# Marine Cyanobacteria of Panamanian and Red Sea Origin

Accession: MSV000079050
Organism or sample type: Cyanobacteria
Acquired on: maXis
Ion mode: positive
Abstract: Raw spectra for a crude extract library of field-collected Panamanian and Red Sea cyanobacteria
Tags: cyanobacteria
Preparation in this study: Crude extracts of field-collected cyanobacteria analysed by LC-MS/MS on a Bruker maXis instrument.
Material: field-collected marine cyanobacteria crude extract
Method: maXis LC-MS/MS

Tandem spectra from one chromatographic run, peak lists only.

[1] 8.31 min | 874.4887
874.493 ... 999
755.435 ... 89
830.478 ... 40
646.342 ... 37
773.441 ... 37
813.507 ... 37
756.436 ... 34
812.489 ... 29
831.488 ... 27
466.279 ... 26
853.513 ... 26
486.295 ... 26
849.148 ... 25
712.436 ... 24
329.183 ... 23
401.270 ... 23
488.304 ... 23
752.381 ... 23
857.501 ... 23
856.483 ... 23
392.143 ... 22
331.200 ... 21

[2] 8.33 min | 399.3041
399.307 ... 999
140.052 ... 237
262.142 ... 215
105.067 ... 212
126.036 ... 163
397.307 ... 158
175.044 ... 148
217.120 ... 148
187.037 ... 145
199.058 ... 145
281.175 ... 145
379.227 ... 143
301.145 ... 133
117.067 ... 131
141.067 ... 128
107.085 ... 126
289.202 ... 106
159.118 ... 104
194.049 ... 104
370.256 ... 104
397.244 ... 94

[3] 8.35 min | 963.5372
963.544 ... 999
669.210 ... 77
423.108 ... 72
671.218 ... 49
317.202 ... 47

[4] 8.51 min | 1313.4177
669.205 ... 999
667.210 ... 853
668.211 ... 270
670.215 ... 138
874.517 ... 114
671.212 ... 111
667.113 ... 99
607.201 ... 89
587.281 ... 85
875.506 ... 76
399.172 ... 75
605.220 ... 72
400.250 ... 68
423.096 ... 63
543.294 ... 63
741.985 ... 62
608.212 ... 54
421.107 ... 53
597.285 ... 50
588.286 ... 48
606.193 ... 45
671.343 ... 40

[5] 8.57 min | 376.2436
376.246 ... 999
374.254 ... 101
105.069 ... 85
143.087 ... 39
166.075 ... 38
107.085 ... 35
178.069 ... 31
91.056 ... 29
114.034 ... 29
342.226 ... 28
195.127 ... 28
329.213 ... 26
128.022 ... 25
264.121 ... 23
334.141 ... 23
119.083 ... 23
183.119 ... 23
245.122 ... 22
336.085 ... 22
337.202 ... 22
109.104 ... 21
148.109 ... 20

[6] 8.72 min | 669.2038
669.209 ... 999
667.207 ... 918
355.172 ... 282
543.293 ... 258
525.279 ... 219
587.280 ... 129
588.283 ... 111
531.252 ... 109
544.292 ... 90
399.176 ... 89
605.206 ... 86
356.179 ... 84
400.179 ... 74
607.201 ... 73
526.290 ... 60
381.224 ... 51
447.236 ... 51
381.163 ... 49
337.168 ... 46
245.074 ... 46
589.290 ... 45
229.118 ... 44

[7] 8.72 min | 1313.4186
669.207 ... 999
667.208 ... 671
670.214 ... 354
668.212 ... 240
587.280 ... 117
543.290 ... 105
671.211 ... 69
605.205 ... 59
607.212 ... 59
423.104 ... 37
525.297 ... 34
545.291 ... 33
606.208 ... 32

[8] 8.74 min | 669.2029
667.209 ... 999
669.206 ... 916
543.289 ... 190
587.278 ... 181
525.281 ... 166
355.172 ... 113
399.175 ... 103
607.207 ... 98
447.236 ... 96
381.167 ... 95
605.211 ... 86
531.251 ... 75
544.290 ... 73
388.245 ... 65
448.240 ... 62
347.258 ... 61
357.186 ... 60
588.292 ... 59
211.096 ... 58
381.243 ... 56
526.277 ... 56
667.388 ... 55

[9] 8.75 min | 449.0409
188.052 ... 999
219.093 ... 507
134.096 ... 280
220.098 ... 133
189.057 ... 128
446.235 ... 128
221.087 ... 91
119.070 ... 83
445.740 ... 77
449.039 ... 75
173.030 ... 70
219.136 ... 64
447.433 ... 61
446.738 ... 57
135.094 ... 57
312.148 ... 56
106.972 ... 51
156.104 ... 51
190.049 ... 50
423.493 ... 47
447.045 ... 47
171.857 ... 46

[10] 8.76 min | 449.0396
188.053 ... 999
134.096 ... 786
219.094 ... 379
189.054 ... 235
445.730 ... 149
446.236 ... 104
220.097 ... 81
173.028 ... 75
135.100 ... 73
190.045 ... 71
285.116 ... 70
221.093 ... 65
199.076 ... 62
447.040 ... 62
143.081 ... 54
186.034 ... 54
119.071 ... 52
223.157 ... 50
446.742 ... 47
447.238 ... 47
162.093 ... 45
213.126 ... 44

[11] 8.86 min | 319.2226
319.224 ... 999
317.180 ... 136
261.118 ... 43
151.049 ... 35
105.066 ... 34
217.137 ... 34
191.076 ... 33
219.172 ... 23
210.110 ... 23

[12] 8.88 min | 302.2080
302.209 ... 999
133.100 ... 94
161.134 ... 88
193.119 ... 87
157.104 ... 86
119.085 ... 66
131.088 ... 63
117.071 ... 63
147.115 ... 58
107.085 ... 57
105.071 ... 56
106.071 ... 55
171.113 ... 54
143.083 ... 52
161.098 ... 52
229.153 ... 49
247.164 ... 47
145.102 ... 46
190.081 ... 45
173.135 ... 45
285.218 ... 45
121.100 ... 43

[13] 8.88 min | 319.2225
319.225 ... 999
317.174 ... 135
279.229 ... 95
261.106 ... 69
317.248 ... 57
187.088 ... 53
167.044 ... 52
243.041 ... 52
125.098 ... 51
137.131 ... 49
139.115 ... 48
223.163 ... 48
232.225 ... 48
203.146 ... 44
219.180 ... 38
145.103 ... 36

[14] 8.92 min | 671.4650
671.471 ... 999
388.240 ... 143
319.224 ... 73
389.249 ... 73
301.201 ... 67
669.302 ... 65
149.094 ... 58
105.072 ... 56
390.253 ... 53
392.257 ... 52
485.189 ... 50
323.851 ... 49
259.159 ... 46
272.159 ... 43
379.665 ... 42
349.311 ... 42
669.207 ... 37
422.310 ... 37
347.203 ... 36
471.329 ... 35
391.259 ... 34
173.125 ... 32

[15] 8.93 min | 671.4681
671.469 ... 999
422.296 ... 93
309.215 ... 82
272.165 ... 69
669.204 ... 68
651.286 ... 63
319.230 ... 60
310.207 ... 58
669.404 ... 58
202.117 ... 57
362.241 ... 57
374.302 ... 56
359.773 ... 54
388.262 ... 53
460.164 ... 52
290.173 ... 51
251.062 ... 50
177.002 ... 49
380.009 ... 48
578.284 ... 48
390.246 ... 42
625.276 ... 41

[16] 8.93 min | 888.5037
888.508 ... 999
341.178 ... 125
485.331 ... 93
396.285 ... 81
549.287 ... 80
177.174 ... 78
333.227 ... 69
577.548 ... 66
383.334 ... 65
410.304 ... 59
770.474 ... 59
343.181 ... 58
508.251 ... 52
885.549 ... 52
416.239 ... 49
519.312 ... 46
609.252 ... 45

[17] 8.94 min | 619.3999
341.179 ... 999
342.182 ... 341
359.189 ... 176
343.181 ... 135
325.201 ... 134
606.281 ... 127
98.099 ... 80
470.839 ... 80
317.179 ... 79
343.225 ... 79
179.088 ... 78
354.212 ... 76
247.129 ... 73
269.182 ... 73
617.414 ... 73
301.193 ... 72
189.170 ... 71
437.412 ... 67
475.216 ... 57
616.519 ... 56
239.048 ... 54
359.243 ... 54

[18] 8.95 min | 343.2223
343.222 ... 999
193.051 ... 146
341.168 ... 109
129.066 ... 81
131.084 ... 71
135.116 ... 65
302.210 ... 61
157.097 ... 54
254.186 ... 47
240.236 ... 45
285.220 ... 43

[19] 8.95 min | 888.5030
888.506 ... 999
826.496 ... 111
769.429 ... 84
885.521 ... 78
538.237 ... 77
741.494 ... 73
828.499 ... 73
870.494 ... 69
867.540 ... 58
313.270 ... 57
400.251 ... 57
885.448 ... 57
341.169 ... 54
886.431 ... 51

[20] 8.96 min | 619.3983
341.177 ... 999
342.180 ... 254
325.204 ... 117
616.427 ... 115
345.167 ... 107
335.252 ... 104
359.184 ... 100
361.246 ... 100
616.337 ... 99
335.150 ... 95
617.349 ... 91
468.305 ... 83
321.211 ... 81
317.179 ... 76
340.228 ... 76
323.220 ... 73
339.194 ... 73
229.067 ... 71
499.213 ... 71
617.385 ... 69
335.189 ... 64
273.194 ... 61

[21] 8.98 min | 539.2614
539.264 ... 999
451.217 ... 136
479.350 ... 126
438.199 ... 96
521.255 ... 91
537.245 ... 76
368.227 ... 66
495.804 ... 60
532.286 ... 60
421.330 ... 59
452.230 ... 59
321.785 ... 58
537.368 ... 56
175.071 ... 53
536.354 ... 50
536.320 ... 48
465.232 ... 47
467.249 ... 45
223.143 ... 44
437.225 ... 43
326.166 ... 41
466.238 ... 41

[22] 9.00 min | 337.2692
337.270 ... 999
225.044 ... 261
335.219 ... 151
335.145 ... 136
317.176 ... 133
150.979 ... 124
191.001 ... 121
172.986 ... 113
170.993 ... 111
122.978 ... 99
240.043 ... 93
297.183 ... 89
227.032 ... 84
176.998 ... 81
174.987 ... 77
199.004 ... 74
184.984 ... 70
165.025 ... 67
163.006 ... 63
123.113 ... 60
140.984 ... 60
243.050 ... 60

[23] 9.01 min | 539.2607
539.263 ... 999
437.193 ... 142
510.228 ... 130
521.258 ... 107
451.214 ... 101
537.249 ... 99
537.388 ... 85
495.280 ... 79
452.223 ... 76
479.365 ... 70
511.231 ... 70
480.243 ... 66
536.338 ... 65
201.081 ... 64
467.231 ... 64
393.205 ... 63
477.256 ... 56
407.227 ... 55
435.229 ... 54
421.247 ... 54
242.127 ... 52
153.090 ... 50

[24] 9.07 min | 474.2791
474.280 ... 999
202.120 ... 138
414.264 ... 130
175.117 ... 115
380.301 ... 108
361.212 ... 82
472.387 ... 80
251.043 ... 69
169.998 ... 67
198.223 ... 61
324.714 ... 61
380.219 ... 61
242.118 ... 54
174.123 ... 53
369.249 ... 50
220.132 ... 48
106.073 ... 47
203.136 ... 46
105.067 ... 43
238.139 ... 43
471.365 ... 43
419.244 ... 42

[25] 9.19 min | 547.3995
533.253 ... 999
311.190 ... 690
293.180 ... 651
463.222 ... 626
329.200 ... 532
523.265 ... 495
312.198 ... 403
547.396 ... 395
449.210 ... 278
313.196 ... 253
461.232 ... 253
545.365 ... 245
478.237 ... 242
446.214 ... 228
451.234 ... 200
263.144 ... 189
426.765 ... 159
479.223 ... 159
330.203 ... 145
421.226 ... 139
477.260 ... 139
518.238 ... 139

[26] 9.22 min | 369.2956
369.297 ... 999
367.224 ... 138
311.192 ... 54
307.258 ... 48
256.299 ... 43
350.299 ... 43
132.099 ... 40
329.195 ... 37
309.187 ... 36
156.175 ... 34

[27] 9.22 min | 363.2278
363.231 ... 999
361.241 ... 87
165.836 ... 72
234.060 ... 72
183.116 ... 71
251.078 ... 67
147.133 ... 66
171.029 ... 66
275.164 ... 59
235.133 ... 53
345.240 ... 53
199.144 ... 49
361.366 ... 46

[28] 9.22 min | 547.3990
311.189 ... 999
293.178 ... 917
329.199 ... 579
463.213 ... 304
533.252 ... 296
294.185 ... 249
523.266 ... 249
547.405 ... 187
312.191 ... 157
461.236 ... 157
435.214 ... 155
233.115 ... 139
545.384 ... 139
450.193 ... 125
536.237 ... 125
421.198 ... 123
477.252 ... 123
507.212 ... 120
524.266 ... 120
545.302 ... 116
450.239 ... 114
449.230 ... 112

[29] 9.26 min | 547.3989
311.190 ... 999
329.200 ... 705
293.176 ... 638
476.219 ... 416
521.253 ... 256
493.259 ... 237
312.193 ... 204
522.264 ... 199
330.198 ... 196
533.250 ... 191
477.222 ... 176
477.264 ... 150
294.177 ... 147
490.231 ... 147
523.270 ... 143
494.260 ... 135
421.225 ... 134
449.225 ... 110
531.229 ... 104
475.260 ... 103
534.227 ... 94
105.070 ... 90

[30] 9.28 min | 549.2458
549.250 ... 999
311.187 ... 568
476.221 ... 287
293.182 ... 243
521.249 ... 236
329.200 ... 230
312.193 ... 146
420.235 ... 143
477.237 ... 134
433.206 ... 121
294.185 ... 114
531.238 ... 113
546.405 ... 111
299.192 ... 91
421.226 ... 83
547.228 ... 80
493.255 ... 75
494.260 ... 74
533.265 ... 73
447.206 ... 70
419.202 ... 69
462.234 ... 68

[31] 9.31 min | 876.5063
876.511 ... 999
859.490 ... 145
482.284 ... 118
874.511 ... 87
623.463 ... 85
363.230 ... 84
683.422 ... 83
815.529 ... 82
535.320 ... 76
758.455 ... 75
814.505 ... 75
143.093 ... 73
295.208 ... 69
313.211 ... 68
592.901 ... 64
872.510 ... 64
537.398 ... 62
611.824 ... 62
757.456 ... 58
274.141 ... 57
290.162 ... 56
225.169 ... 52

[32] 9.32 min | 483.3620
483.363 ... 999
481.299 ... 210
311.196 ... 137
299.055 ... 110
258.150 ... 89
452.242 ... 85
406.209 ... 82
394.229 ... 80
439.315 ... 78
427.320 ... 73
149.024 ... 71
390.226 ... 68
447.059 ... 67
197.083 ... 66
145.100 ... 64

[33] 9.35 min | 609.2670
609.269 ... 999
550.256 ... 173
531.237 ... 141
591.263 ... 116
559.229 ... 108
521.220 ... 106
503.238 ... 98
592.264 ... 92
504.247 ... 83
541.217 ... 80
532.235 ... 80
549.250 ... 78
563.259 ... 78
489.229 ... 76
422.241 ... 72
548.232 ... 72
560.232 ... 70
551.260 ... 67
477.221 ... 66
577.241 ... 66
536.238 ... 64
515.240 ... 63

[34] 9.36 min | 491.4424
475.302 ... 999
473.423 ... 949
185.080 ... 932
225.072 ... 599
489.405 ... 558
139.044 ... 549
329.209 ... 516
281.137 ... 500
232.101 ... 491
307.188 ... 491
368.143 ... 491
257.127 ... 475
241.144 ... 466
489.254 ... 466
133.064 ... 458
208.061 ... 450
175.149 ... 441
207.059 ... 441
139.079 ... 433
226.076 ... 425
355.205 ... 425
167.073 ... 416

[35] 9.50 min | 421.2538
421.257 ... 999
384.197 ... 76
174.067 ... 74
419.281 ... 70
95.081 ... 64
152.053 ... 64
283.139 ... 63
419.227 ... 63
253.133 ... 60
153.057 ... 55
157.101 ... 54
419.323 ... 47
419.407 ... 42
144.090 ... 41

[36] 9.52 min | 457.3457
457.350 ... 999
455.344 ... 124
454.438 ... 80
331.204 ... 74
148.082 ... 72
448.208 ... 70
371.360 ... 69
253.102 ... 63
455.403 ... 59
343.189 ... 58
421.340 ... 57
455.134 ... 49

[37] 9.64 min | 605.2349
605.239 ... 999
603.223 ... 761
500.220 ... 445
501.231 ... 318
603.401 ... 295
529.224 ... 256
499.210 ... 229
527.206 ... 202
530.221 ... 187
498.206 ... 175
550.254 ... 128
497.200 ... 127
485.235 ... 106
531.240 ... 105
502.234 ... 104
548.239 ... 94
487.204 ... 93
482.211 ... 91
484.211 ... 90
528.206 ... 85
526.215 ... 84
325.210 ... 83

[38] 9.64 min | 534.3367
534.340 ... 999
531.430 ... 82
532.750 ... 66
161.104 ... 65
113.091 ... 61
203.105 ... 60
209.009 ... 60
422.225 ... 60
532.424 ... 58
507.235 ... 54
436.236 ... 52
532.309 ... 52
193.155 ... 50
105.067 ... 43
319.212 ... 40
423.205 ... 40

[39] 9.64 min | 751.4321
751.440 ... 999
421.260 ... 215
661.409 ... 105
471.859 ... 89
717.461 ... 89
340.142 ... 87
389.267 ... 86
735.341 ... 68
748.413 ... 67
188.049 ... 65
422.263 ... 62
395.233 ... 57
747.469 ... 57
443.249 ... 55

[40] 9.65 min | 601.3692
500.218 ... 999
527.207 ... 809
499.214 ... 756
337.205 ... 752
498.202 ... 740
529.228 ... 601
319.193 ... 504
501.232 ... 381
163.111 ... 354
338.211 ... 317
528.172 ... 238
599.426 ... 234
518.232 ... 229
455.222 ... 227
434.186 ... 217
444.232 ... 217
457.235 ... 210
267.123 ... 190
325.213 ... 187
530.222 ... 187
472.224 ... 185
581.410 ... 185

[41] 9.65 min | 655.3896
323.185 ... 999
267.123 ... 759
545.311 ... 492
655.391 ... 393
433.186 ... 363
109.099 ... 312
543.267 ... 287
489.250 ... 266
527.298 ... 262
163.110 ... 221
471.236 ... 174
546.319 ... 171
324.189 ... 167
581.401 ... 166
219.173 ... 165
463.305 ... 164
149.062 ... 161
135.081 ... 158
490.252 ... 152
149.097 ... 142
415.172 ... 140
147.081 ... 128

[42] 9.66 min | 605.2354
605.235 ... 999
603.222 ... 727
531.238 ... 385
527.207 ... 357
559.232 ... 344
499.212 ... 320
591.259 ... 303
500.217 ... 280
498.202 ... 253
501.228 ... 208
529.217 ... 204
550.259 ... 203
476.222 ... 170
502.226 ... 164
528.215 ... 160
549.245 ... 160
485.233 ... 157
503.241 ... 148
515.244 ... 141
504.230 ... 137
521.249 ... 124
497.202 ... 123

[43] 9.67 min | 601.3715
337.205 ... 999
498.205 ... 680
499.213 ... 665
529.221 ... 665
527.204 ... 596
500.222 ... 514
319.195 ... 495
501.227 ... 448
528.207 ... 440
488.223 ... 311
471.189 ... 304
473.230 ... 282
119.081 ... 267
145.098 ... 250
497.192 ... 245
518.228 ... 230
338.203 ... 213
483.210 ... 210
483.174 ... 208
323.186 ... 198
509.200 ... 195
532.231 ... 190

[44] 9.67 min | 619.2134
619.215 ... 999
474.237 ... 642
489.226 ... 440
499.215 ... 398
500.214 ... 374
472.228 ... 340
473.221 ... 318
534.222 ... 294
559.229 ... 270
532.214 ... 253
486.207 ... 229
487.205 ... 200
551.259 ... 192
457.201 ... 191
531.236 ... 191
550.253 ... 181
515.240 ... 178
337.170 ... 176
475.248 ... 174
605.275 ... 157
157.127 ... 155
577.235 ... 155

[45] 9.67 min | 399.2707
153.054 ... 999
227.127 ... 421
171.063 ... 263
154.057 ... 208
135.041 ... 109
283.192 ... 85
396.454 ... 85
303.219 ... 69
125.058 ... 67
356.206 ... 67
184.213 ... 55
111.122 ... 55
280.148 ... 54
228.128 ... 52
93.069 ... 51
229.132 ... 51
227.176 ... 50
172.071 ... 45
209.133 ... 45
397.270 ... 45
191.101 ... 40
397.235 ... 38

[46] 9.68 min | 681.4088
681.409 ... 999
679.413 ... 499
678.385 ... 124
527.314 ... 80
435.249 ... 63
622.389 ... 58
449.280 ... 52
422.267 ... 49
467.290 ... 49
529.347 ... 47
125.005 ... 40
235.138 ... 39
451.262 ... 39
565.320 ... 37
142.079 ... 36
338.200 ... 35
603.382 ... 35
604.381 ... 35
411.264 ... 33
663.393 ... 32
621.382 ... 30
323.156 ... 29

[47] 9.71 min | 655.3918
323.186 ... 999
267.123 ... 993
545.310 ... 752
489.246 ... 670
163.112 ... 373
527.302 ... 371
433.188 ... 279
324.187 ... 269
415.176 ... 264
471.239 ... 231
546.312 ... 212
528.304 ... 187
655.395 ... 149
161.081 ... 138
268.126 ... 138
490.251 ... 132
219.175 ... 125
149.058 ... 122
583.363 ... 119
463.305 ... 95
472.242 ... 86
416.180 ... 77

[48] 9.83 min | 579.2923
579.295 ... 999
492.248 ... 273
551.268 ... 267
433.244 ... 237
577.349 ... 157
493.255 ... 145
576.351 ... 136
521.388 ... 129
495.239 ... 117
461.268 ... 111
507.287 ... 111
520.284 ... 111
535.253 ... 108
559.378 ... 102
475.225 ... 98
491.243 ... 95
301.274 ... 80
165.086 ... 76
511.286 ... 75
506.288 ... 73
448.253 ... 68
552.265 ... 68

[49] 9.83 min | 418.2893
418.292 ... 999
153.055 ... 873
227.125 ... 376
171.064 ... 260
249.109 ... 173
327.229 ... 169
233.139 ... 147
135.045 ... 145
339.249 ... 138
230.127 ... 134
151.076 ... 126
321.238 ... 122
231.224 ... 120
416.292 ... 118
223.128 ... 105
309.140 ... 99
133.103 ... 87
107.048 ... 85
361.232 ... 80
171.136 ... 78

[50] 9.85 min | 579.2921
579.296 ... 999
492.251 ... 347
493.256 ... 126
551.270 ... 122
461.267 ... 94
507.274 ... 83
433.234 ... 79
506.261 ... 62
576.351 ... 61
577.279 ... 48
434.246 ... 48
491.245 ... 47
447.257 ... 40
161.129 ... 37
478.240 ... 36
564.263 ... 35
577.377 ... 34
508.271 ... 33
450.271 ... 32
462.271 ... 32
463.280 ... 29
533.266 ... 27

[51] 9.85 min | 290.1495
232.128 ... 999
223.123 ... 739
253.132 ... 654
267.147 ... 626
218.130 ... 518
217.123 ... 401
238.128 ... 383
260.140 ... 355
230.131 ... 293
209.108 ... 269
246.127 ... 252
233.133 ... 241
224.130 ... 220
203.107 ... 209
237.117 ... 196
216.112 ... 190
244.128 ... 176
208.098 ... 176
204.114 ... 165
255.133 ... 162
231.131 ... 149
210.112 ... 145

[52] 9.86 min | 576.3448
492.251 ... 999
433.239 ... 291
491.243 ... 232
576.347 ... 222
461.267 ... 197
507.271 ... 168
448.259 ... 148
533.252 ... 146
493.251 ... 142
552.264 ... 142
551.267 ... 137
248.126 ... 136
474.244 ... 127
207.136 ... 126
508.279 ... 108
535.283 ... 108
325.206 ... 102
421.251 ... 99
551.366 ... 95
269.079 ... 86
520.282 ... 82
462.261 ... 79

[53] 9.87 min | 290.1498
232.128 ... 999
253.134 ... 758
246.125 ... 635
223.121 ... 519
218.130 ... 470
267.149 ... 390
217.121 ... 298
238.126 ... 235
260.142 ... 217
224.127 ... 208
230.131 ... 202
209.108 ... 191
215.109 ... 162
203.105 ... 148
216.110 ... 137
231.135 ... 134
290.149 ... 133
255.128 ... 103
204.116 ... 102
211.123 ... 102
210.114 ... 89
237.123 ... 84

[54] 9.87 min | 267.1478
260.146 ... 999
251.237 ... 145
261.148 ... 131
233.230 ... 124
153.061 ... 121
166.067 ... 100
246.129 ... 86
191.067 ... 72
149.129 ... 67
112.021 ... 62
230.115 ... 60
97.101 ... 59
193.089 ... 58
232.130 ... 58
181.162 ... 56
177.160 ... 54
125.101 ... 53
130.067 ... 53
253.142 ... 53
177.062 ... 52
200.110 ... 52
179.073 ... 51

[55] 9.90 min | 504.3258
504.328 ... 999
502.316 ... 262
162.127 ... 116
236.134 ... 97
444.312 ... 97
217.123 ... 65
247.096 ... 57
390.178 ... 50
254.134 ... 49
502.420 ... 49
165.094 ... 48
107.045 ... 46
371.241 ... 42
501.372 ... 42
308.295 ... 41
373.198 ... 41
232.132 ... 41
335.220 ... 41
501.339 ... 41
83.026 ... 40
401.964 ... 39
494.247 ... 39

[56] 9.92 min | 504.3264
504.330 ... 999
502.314 ... 329
501.411 ... 75
190.120 ... 69
254.137 ... 62
208.127 ... 60
502.412 ... 59
392.201 ... 56
218.118 ... 54
332.183 ... 53
191.128 ... 47
162.129 ... 47
346.204 ... 47
163.118 ... 46
236.130 ... 46
161.104 ... 44
137.058 ... 43
393.207 ... 42
232.101 ... 41
267.202 ... 41
344.724 ... 41
105.071 ... 40

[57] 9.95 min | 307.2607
307.264 ... 999
305.242 ... 608
232.114 ... 322
287.243 ... 317
305.198 ... 307
221.227 ... 301
223.170 ... 301
305.159 ... 301
305.302 ... 301
135.111 ... 291
123.116 ... 285
251.203 ... 285
97.101 ... 259
93.067 ... 222
131.083 ... 206

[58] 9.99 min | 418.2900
418.291 ... 999
416.275 ... 109
107.086 ... 63
306.166 ... 41
226.096 ... 39
362.310 ... 37
252.128 ... 28
416.402 ... 25
415.269 ... 25

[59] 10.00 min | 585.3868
585.385 ... 999
421.253 ... 707
529.216 ... 494
583.355 ... 458
233.132 ... 450
165.091 ... 442
530.228 ... 387
416.200 ... 359
260.125 ... 332
477.261 ... 332
218.113 ... 324
485.230 ... 320
422.256 ... 316
582.284 ... 312
583.295 ... 312
207.142 ... 308
529.252 ... 304
351.122 ... 284
583.396 ... 265
241.169 ... 261
298.117 ... 245
197.135 ... 241

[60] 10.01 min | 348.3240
348.325 ... 999
226.215 ... 278
243.211 ... 181
109.101 ... 173
170.153 ... 169
240.231 ... 153
131.085 ... 147
261.223 ... 143
252.230 ... 134
224.200 ... 130
184.168 ... 117
266.249 ... 117
278.253 ... 115
264.230 ... 114
254.249 ... 109
95.086 ... 107
198.186 ... 106
238.218 ... 104
191.141 ... 103
346.218 ... 99
177.153 ... 96
107.086 ... 95

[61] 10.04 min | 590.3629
533.255 ... 999
534.258 ... 256
505.223 ... 138
460.226 ... 127
461.232 ... 118
564.235 ... 77
447.219 ... 76
492.248 ... 53
565.279 ... 52
462.236 ... 47
459.217 ... 46
590.364 ... 46
473.234 ... 37
506.227 ... 35
431.189 ... 34
519.236 ... 30

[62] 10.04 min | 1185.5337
593.276 ... 999
594.277 ... 502
595.282 ... 120
589.245 ... 80
590.250 ... 54

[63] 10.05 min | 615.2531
539.238 ... 999
615.258 ... 239
540.242 ... 221
510.197 ... 202
612.362 ... 126
611.368 ... 112
554.402 ... 110
205.086 ... 100
511.205 ... 100
613.431 ... 100
613.369 ... 98
612.863 ... 92
233.082 ... 89
231.214 ... 82
104.061 ... 80
275.151 ... 80
350.092 ... 77
524.222 ... 77
420.274 ... 74
267.115 ... 73
484.293 ... 72
545.225 ... 64
